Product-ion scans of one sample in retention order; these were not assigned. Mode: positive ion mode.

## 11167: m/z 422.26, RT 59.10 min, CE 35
137.0664/28
145.1897/18
160.9011/32
169.2170/16
213.0724/9
227.2055/11
255.1459/15
259.7637/16
279.0936/13
281.2183/30
318.1666/14
328.6615/13
330.9349/10
332.9520/9
334.1273/16
337.2943/57
355.3715/50
357.3384/10
359.4283/15
362.9198/20
369.2359/23
370.9353/29
373.1673/60
386.7555/45
391.1994/18
394.1313/27
404.2904/100
405.3403/37

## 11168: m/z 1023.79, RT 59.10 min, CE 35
385.4158/9
546.2805/47
809.0023/48
817.5254/12
831.6013/24
882.9272/8
918.9807/25
932.8921/36
959.1409/42
967.7908/100
987.5690/51
996.4237/34
1002.0671/68

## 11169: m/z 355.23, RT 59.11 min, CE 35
161.0271/2
168.0190/1
195.1544/1
211.0457/2
222.1436/2
223.1602/4
237.2590/1
241.1018/1
246.0826/1
261.1443/2
267.3096/1
296.7691/2
301.0729/1
309.1497/4
311.3571/2
312.0435/2
313.9338/51
316.7070/5
319.2357/4
321.3846/2
323.3050/2
327.0410/2
331.6588/5
336.1741/2
337.2324/100
338.3934/5
346.8952/2
348.7342/4

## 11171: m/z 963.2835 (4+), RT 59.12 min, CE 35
803.1818/10
900.2593/10
905.7745/18
919.5017/12
928.3454/17
933.9210/64
934.8043/15
1036.7421/12
1042.9430/14
1094.7798/13
1137.1558/34
1146.1104/13
1157.4845/11
1190.2581/12
1207.5325/26
1926.7625/19
1930.9369/69
1934.6653/100
1943.8241/21
1944.8419/26
1953.4148/20
1969.9948/11
1970.9393/17
1981.4454/16
1982.8064/14
1986.1298/31
1992.8473/14
1995.6227/32

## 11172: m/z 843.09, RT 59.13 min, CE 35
259.7542/21
565.1751/27
588.6330/62
680.2008/20
695.2357/36
772.7705/100
782.5153/13
784.4714/49
805.8196/25
822.7694/58
824.7982/24
825.4771/32
831.0085/11

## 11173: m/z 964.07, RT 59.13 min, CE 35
504.1414/4
616.4388/5
628.3362/6
731.5242/6
737.3853/4
743.2291/12
752.4216/7
756.2031/7
787.7492/11
797.8644/21
822.7023/4
852.9910/23
853.7258/5
863.1353/14
864.9951/13
867.1275/12
875.4095/5
894.4822/10
898.9354/31
900.7926/75
901.6293/18
905.8674/27
919.6671/30
920.3547/10
921.4654/6
934.3079/100
935.4573/8
937.5662/14

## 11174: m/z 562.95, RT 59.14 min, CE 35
199.1076/14
219.1028/38
236.9019/100
253.2110/63
268.1367/54
323.1266/20
324.2596/39
356.9801/19
373.0432/39
383.2411/49
384.8143/13
415.3948/32
431.0718/22
443.2159/65
457.1830/21
473.7276/35
478.1343/41
492.8744/25
503.0729/52
508.9759/21
520.1522/17
526.8915/20
543.7678/52
544.4761/89
545.2342/87

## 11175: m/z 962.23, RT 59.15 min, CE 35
355.3001/9
367.2037/45
710.3154/18
727.3938/5
777.8005/7
783.6675/39
839.2192/51
851.0443/12
897.1613/7
909.4487/21
913.1880/50
918.7668/12
928.4625/100
943.4028/12

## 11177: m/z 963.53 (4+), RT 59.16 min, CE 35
625.5298/10
672.4409/12
797.4421/11
862.8327/21
890.9813/14
900.6466/15
919.2975/41
919.9178/9
933.8616/49
973.2087/10
1036.8403/12
1071.6372/9
1101.9042/16
1137.2817/46
1195.4204/13
1207.2930/71
1293.5438/13
1378.4014/11
1915.1350/19
1917.1302/9
1948.7474/18
1955.9807/100
1966.5497/16
1972.1741/22
1972.8904/36
1981.9070/29
1995.0144/12
1998.7631/14

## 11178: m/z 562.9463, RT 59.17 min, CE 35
145.9849/11
254.9606/26
341.2327/9
364.4335/10
380.9235/17
447.3790/53
448.5501/35
462.1883/14
465.8093/44
467.3278/48
475.3579/26
481.3144/20
488.4153/17
499.3149/17
506.2946/14
508.7903/8
516.0547/17
533.1754/47
534.2601/47
544.0547/17
545.6189/100
553.2992/50

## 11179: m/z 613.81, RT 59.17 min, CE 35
283.1116/35
322.2991/77
326.8738/24
384.0801/34
397.3635/17
415.4327/41
417.0795/32
454.4514/38
465.4112/11
483.0477/23
511.1385/70
534.0776/22
555.1071/56
562.6543/100
568.2202/83
591.8625/44
594.9270/82
596.2656/98

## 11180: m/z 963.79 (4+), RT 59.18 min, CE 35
900.4203/36
905.7988/7
919.4710/41
926.9987/8
934.1739/56
985.0310/12
1030.0898/10
1036.9786/33
1094.7515/22
1109.7510/7
1137.3981/51
1151.6661/7
1207.4197/88
1293.4301/17
1350.2684/11
1378.5284/8
1776.8553/16
1857.4641/13
1895.6189/17
1915.4944/27
1926.7462/42
1938.1044/10
1945.9885/46
1972.5940/8
1976.1832/9
1984.3282/9
1985.3650/47
1994.3527/100

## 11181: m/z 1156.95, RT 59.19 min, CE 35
609.9530/10
811.8878/10
847.4631/22
898.4789/23
951.9015/11
973.4635/22
1031.5903/15
1095.8350/16
1115.8083/100
1121.3979/33
1133.8270/5
1137.2925/39

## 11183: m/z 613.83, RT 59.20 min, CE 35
265.1583/34
278.1040/12
318.9029/10
319.7741/7
342.1422/31
358.1603/13
365.2548/10
369.1851/27
373.1686/16
396.9686/7
405.8900/14
449.2766/21
454.2447/24
455.3518/13
469.0292/10
482.6836/23
515.7487/10
516.4459/28
540.3107/34
569.5248/42
577.2642/24
578.3043/39
579.2900/13
581.5916/77
595.2874/100
596.1460/46

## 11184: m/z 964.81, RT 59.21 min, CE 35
608.0325/30
621.9913/10
623.5549/9
696.4437/12
712.5410/9
742.4014/11
744.5471/13
764.9909/13
793.8678/21
798.5256/22
813.9381/31
864.0966/43
882.5672/9
884.4770/12
891.9026/31
899.1865/27
899.8856/13
900.5875/11
901.3128/91
907.1015/14
920.3401/16
924.3691/9
927.8327/25
933.8815/11
934.7729/100
936.7193/16
942.9955/28
950.9810/9

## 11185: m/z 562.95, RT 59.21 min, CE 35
258.2675/45
318.2698/51
323.1205/30
325.2802/19
335.2520/13
337.1768/92
345.6976/14
356.9297/23
381.1781/27
384.6599/21
414.9910/38
439.0479/36
463.2787/28
470.4482/24
483.0957/22
504.2305/7
521.5305/72
522.1517/12
527.3429/32
529.3359/14
535.9578/25
540.6049/59
544.7482/28
553.7897/100

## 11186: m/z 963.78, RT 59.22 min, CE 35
441.1442/7
512.3928/9
548.3317/5
625.4703/11
633.2143/33
654.6819/5
670.2446/12
708.5877/6
731.5226/31
742.4075/25
792.5241/6
797.6511/10
801.4054/6
830.5731/6
862.5757/19
865.4189/8
868.2589/19
888.7394/5
891.1688/17
900.7697/82
906.0668/35
907.2111/8
919.6068/60
927.6130/12
928.8500/14
934.1425/100
935.1050/26
950.7324/11

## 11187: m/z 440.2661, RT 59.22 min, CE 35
178.0813/12
209.0659/40
226.1441/29
249.1208/21
254.9951/48
282.1998/100
287.2988/24
351.8895/12
365.9819/22
373.2062/19
394.9107/54
398.9107/42
404.7843/19
411.8864/15
422.2700/15
423.1386/16

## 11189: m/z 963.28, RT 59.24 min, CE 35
324.2170/4
384.2784/2
387.1195/3
441.9292/4
500.1254/4
548.0419/7
609.8409/9
742.5512/3
781.4197/2
783.4750/5
789.8587/12
800.6866/6
808.9565/3
814.5720/15
872.9377/2
887.6705/7
894.2533/32
899.6811/2
900.9124/2
914.3174/6
916.6282/6
919.0693/20
919.8615/4
933.9359/100
936.7072/14
942.0110/4

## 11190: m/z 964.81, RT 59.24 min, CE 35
274.2471/6
513.2346/9
600.8713/18
636.6901/18
638.3998/6
712.5517/13
731.5804/8
743.8447/25
766.4670/8
781.4659/25
782.9869/24
790.2983/19
827.2779/9
827.9837/12
867.5679/16
884.2530/6
901.5146/12
902.3672/31
906.7108/19
911.0348/6
920.3926/41
925.2397/10
931.2697/100
935.0598/57
939.0935/25
946.3882/51
947.3982/11
948.4893/5

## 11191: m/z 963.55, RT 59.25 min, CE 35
324.1290/4
453.4864/6
489.1583/13
547.9902/34
586.3029/4
633.1930/12
655.8161/8
674.6888/5
711.5278/6
728.3463/13
731.0398/8
754.2471/15
795.7813/6
816.0727/10
859.5851/5
865.3071/15
882.6065/4
883.4086/9
898.6800/17
900.3719/84
901.2054/16
905.9210/38
906.5413/4
919.3388/35
922.5677/7
923.4551/9
928.6218/15
933.9466/100

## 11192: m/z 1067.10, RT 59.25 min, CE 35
441.3895/54
477.7509/100
630.2556/45
821.5049/71

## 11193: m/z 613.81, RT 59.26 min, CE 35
207.2136/25
264.2458/8
290.9777/19
300.8264/20
309.0847/8
344.2702/10
345.1413/11
371.2676/15
398.3834/7
400.8432/6
433.0585/27
469.6559/13
485.1148/10
500.1843/15
511.6045/8
523.1006/30
530.0264/6
564.3266/34
579.3275/9
592.6212/35
595.2537/100
596.4070/8
610.5063/5

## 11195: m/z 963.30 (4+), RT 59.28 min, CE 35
742.3961/12
898.6957/11
900.3457/20
928.8287/13
934.0507/23
1008.9241/14
1036.8920/49
1137.0222/24
1151.7321/11
1207.3433/21
1476.6910/13
1881.4958/20
1892.6031/18
1933.6617/11
1941.1136/15
1950.9823/27
1955.8392/28
1961.7887/9
1971.9041/10
1976.8693/23
1983.0333/38
1984.3671/14
1992.2496/100
1993.2957/39
1994.2493/10
1997.1301/29
1998.3284/16
1999.8173/25

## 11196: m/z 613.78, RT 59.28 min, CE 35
298.0156/56
393.0923/11
443.4319/46
481.5837/11
497.4377/10
523.8504/100
553.3264/19
577.3892/28
578.1511/33
595.8192/32
603.3848/29
604.6016/94

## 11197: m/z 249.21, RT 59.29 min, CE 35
97.0878/2
114.0808/4
114.9089/43
133.1122/1
159.1232/8
172.9798/100
175.0451/12
185.1318/1
191.1274/4
221.1759/8
231.0947/9
240.7503/4

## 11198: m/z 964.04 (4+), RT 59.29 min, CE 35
781.2883/13
863.4028/12
877.4298/12
900.1002/15
900.7742/28
919.7342/19
934.3008/100
985.1152/10
1037.1357/46
1137.4150/46
1151.6858/20
1152.9666/15
1207.5424/57
1208.1494/39
1294.7042/10
1379.5471/11
1848.1417/19
1902.7306/34
1924.3287/28
1934.8173/24
1938.9124/33
1945.5284/11
1954.5133/18
1957.1378/31
1976.8450/16
1987.5348/52
1989.1134/28
1997.1926/19

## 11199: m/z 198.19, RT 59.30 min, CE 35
67.0126/8
68.8783/29
72.0306/9
80.9098/7
82.9740/70
85.9004/31
92.9384/12
95.0382/46
97.0022/100
99.9884/24
105.8694/8
107.0155/37
108.9708/6
110.0773/30
111.0260/30
114.0604/14
121.0633/24
123.0689/5
125.1684/12
128.1206/9
135.0967/10
150.9546/8
156.1593/32
156.8854/30
162.9562/36
170.1603/24
180.0115/53
181.1069/11

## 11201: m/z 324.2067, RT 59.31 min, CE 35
212.0233/3
268.1607/100

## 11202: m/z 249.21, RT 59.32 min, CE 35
100.9800/2
114.8797/29
116.9388/7
132.9567/2
159.0148/2
172.9540/100
174.8025/8
189.0385/4
203.1337/3
221.1963/4
231.0505/21

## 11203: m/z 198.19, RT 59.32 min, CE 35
68.9642/18
70.9915/13
81.0147/64
83.0228/98
85.0452/24
85.9277/10
92.9722/53
94.9675/76
96.8958/100
98.9637/14
100.0006/51
106.9916/58
109.0421/9
110.8481/88
114.0198/59
120.9927/73
123.0167/11
124.1546/9
125.0583/27
128.0495/49
156.1037/26
156.9186/16
163.0791/35
170.0362/19
177.0511/14
178.2294/18
180.0454/49
181.1272/40

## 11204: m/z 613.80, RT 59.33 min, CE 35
319.1655/22
341.1500/7
367.0519/18
397.3256/18
434.3480/5
537.9100/27
554.3655/6
584.6678/38
595.2824/100
604.2570/21

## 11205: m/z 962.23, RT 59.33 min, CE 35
427.4510/6
441.1353/9
640.6340/12
656.4671/8
786.4261/8
808.9850/49
825.7896/72
857.0504/100
866.5135/14
872.5640/28
875.6973/25
906.5929/18
926.0885/31
931.2567/95
943.4208/21
944.5718/25
945.8107/36

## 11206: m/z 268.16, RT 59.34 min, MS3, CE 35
212.0756/100
252.2628/6

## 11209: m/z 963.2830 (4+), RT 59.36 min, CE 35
801.2225/8
900.2137/20
919.1190/6
922.0275/8
933.6906/15
934.9506/6
936.4111/5
1036.7583/5
1100.6814/6
1200.5271/6
1207.2450/31
1349.9559/6
1856.2535/5
1860.5023/5
1922.9861/8
1926.7688/25
1937.3500/6
1950.6467/8
1952.9294/9
1958.1604/7
1963.9299/36
1977.5138/100
1984.1907/48
1991.0598/43
1997.2277/7
1998.1031/5
1999.0831/8
1999.8876/20

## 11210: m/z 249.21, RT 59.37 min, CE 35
100.9747/2
114.9806/28
117.0111/4
122.9060/2
125.1660/1
148.9504/6
159.0745/2
171.0733/2
172.8950/100
174.9564/6
177.0805/2
189.2007/2
207.2578/2
226.1785/3
231.0686/13
232.0925/3

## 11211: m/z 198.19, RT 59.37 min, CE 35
79.0100/20
80.9197/11
82.8678/72
86.0581/11
93.0214/25
94.9485/14
96.9100/100
99.0225/23
106.9505/12
111.0167/24
113.9435/13
116.1264/7
120.9209/44
124.0188/7
125.0398/33
128.0360/25
135.1316/22
138.1107/18
139.1039/4
152.1796/5
156.1725/27
162.1268/11
163.1874/36
167.7944/18
170.1716/4
180.0892/53
188.8540/4

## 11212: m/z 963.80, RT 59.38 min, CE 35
310.2576/6
489.4501/3
492.8763/7
503.7176/4
517.5668/4
547.8340/8
632.9965/7
687.1238/3
731.1521/7
742.5925/5
743.6569/7
754.6196/6
821.5609/5
830.0248/12
835.0093/17
863.4511/28
894.8233/9
898.8151/9
900.3201/100
901.2276/4
905.7391/7
910.8898/6
916.1318/3
919.4850/64
924.7415/3
930.7385/12
933.9821/49
934.6755/36

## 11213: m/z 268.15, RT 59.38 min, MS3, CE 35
212.0524/100
252.0533/6

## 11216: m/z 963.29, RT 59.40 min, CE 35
441.2893/6
547.8674/100
626.3248/13
708.5864/12
731.6150/17
784.3941/14
827.1585/42
833.8161/27
865.1418/4
891.0168/33
898.7855/20
901.2021/16
905.8451/50
919.1116/75
919.7267/14
920.5554/8
933.9286/100
935.0460/10
945.1389/8

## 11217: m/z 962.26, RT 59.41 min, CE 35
561.3734/85
737.0020/100
752.0159/62
905.1448/63
922.6995/26
925.6727/58
940.4476/59
944.8560/25

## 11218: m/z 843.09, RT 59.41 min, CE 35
270.0709/32
295.9324/15
511.5701/54
545.8919/100
683.0310/28
705.6719/32
712.1509/27
736.4986/56
796.2764/16
808.6642/37
814.7632/32

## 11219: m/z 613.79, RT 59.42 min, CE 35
199.1742/6
204.1060/9
279.1068/5
281.0446/4
320.9980/3
325.2456/14
397.1722/6
399.3601/11
410.7946/8
415.2620/8
451.4197/7
455.3732/14
495.3268/4
505.1235/9
520.3076/13
535.4963/11
540.2309/13
553.3856/11
555.5398/12
567.4937/3
568.5527/22
569.9086/7
577.5164/25
578.3630/4
591.2230/6
595.2622/100
596.3870/27

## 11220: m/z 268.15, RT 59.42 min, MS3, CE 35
183.5724/1
212.1478/100
252.0957/8

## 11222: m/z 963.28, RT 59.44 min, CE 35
331.7767/8
441.1785/6
489.4300/12
576.3397/4
607.1296/4
638.7319/7
731.3548/11
742.0570/7
742.6730/7
790.1461/10
803.3561/24
825.0218/7
833.9977/3
862.5081/35
867.2848/11
885.1854/4
891.1837/4
899.7416/11
900.4734/16
905.4330/33
919.4340/100
920.9839/5
928.8312/20
933.8846/41
934.9089/13
935.6243/11
945.2466/21

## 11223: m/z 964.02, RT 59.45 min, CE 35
442.4699/5
682.3143/10
743.5364/24
783.8140/12
797.4106/6
838.4753/5
851.6257/11
856.7663/12
862.9118/39
863.6066/14
865.2246/5
868.1551/9
875.3865/5
881.7852/12
886.7140/11
894.9176/6
895.8542/7
900.3380/55
901.2975/20
905.7339/6
908.3600/6
914.6080/6
919.6281/78
921.4420/17
927.0321/9
934.0950/100
934.7549/48
943.3864/40

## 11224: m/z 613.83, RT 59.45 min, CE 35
174.0324/31
190.1220/15
222.1496/18
345.1852/19
351.1387/15
379.3434/10
384.3716/15
414.6885/6
475.5432/21
481.6835/9
515.6260/28
520.7187/71
523.2095/28
551.3759/10
553.5385/11
568.4974/65
570.1482/33
577.8607/33
596.1671/100
598.4464/17

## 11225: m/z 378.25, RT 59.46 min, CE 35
139.0534/8
140.9347/18
144.9532/15
151.1622/11
161.1037/14
185.1735/11
189.1952/10
219.2070/8
252.8154/9
270.8853/7
279.0297/16
288.8503/54
291.3449/9
306.1135/8
317.3513/15
320.2922/10
325.0334/22
328.9536/30
332.2452/10
334.3992/7
336.3257/9
337.2018/8
342.9965/100
347.1007/8
360.1527/57
361.0903/77
369.0019/14
370.0557/23

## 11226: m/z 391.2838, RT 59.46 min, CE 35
131.0621/12
148.9833/94
149.9776/56
155.0168/21
163.0698/17
167.0591/52
167.7908/21
201.1721/16
203.2481/10
205.1556/11
237.2398/10
239.1458/7
241.8695/8
245.1579/7
260.8613/24
261.7414/25
279.0912/50
280.0568/100
282.7808/18
318.3361/7
329.0937/11
343.4171/32
347.2733/19
356.1893/30
356.9756/62
360.7623/33
374.1848/100
375.1956/41

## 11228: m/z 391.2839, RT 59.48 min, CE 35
114.9233/37
137.0455/26
142.8973/19
148.8762/100
150.1152/47
167.0388/52
177.1550/37
189.0741/37
207.2063/10
233.2583/34
243.0918/11
251.0179/16
279.3244/31
290.0122/7
325.1974/39
343.3161/54
357.0228/8
374.1181/36
375.0801/22

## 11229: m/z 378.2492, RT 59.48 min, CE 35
123.1098/11
131.1578/7
138.9668/8
144.9318/21
148.9043/6
151.1995/16
153.0912/14
155.0060/12
157.0684/10
161.1349/24
165.0735/10
178.9044/6
193.0857/13
207.0678/9
211.2697/5
231.1737/11
243.1001/9
245.8899/6
251.0654/10
261.0562/7
289.0292/12
329.0352/8
333.1949/9
342.3480/36
343.0694/31
360.2914/52
361.1614/100
364.3613/8

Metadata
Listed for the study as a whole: food metagenome, blank sample
MS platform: LTQ-FT (Thermo Fisher Scientific)
This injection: organism: food metagenome; food: Yogurt
Data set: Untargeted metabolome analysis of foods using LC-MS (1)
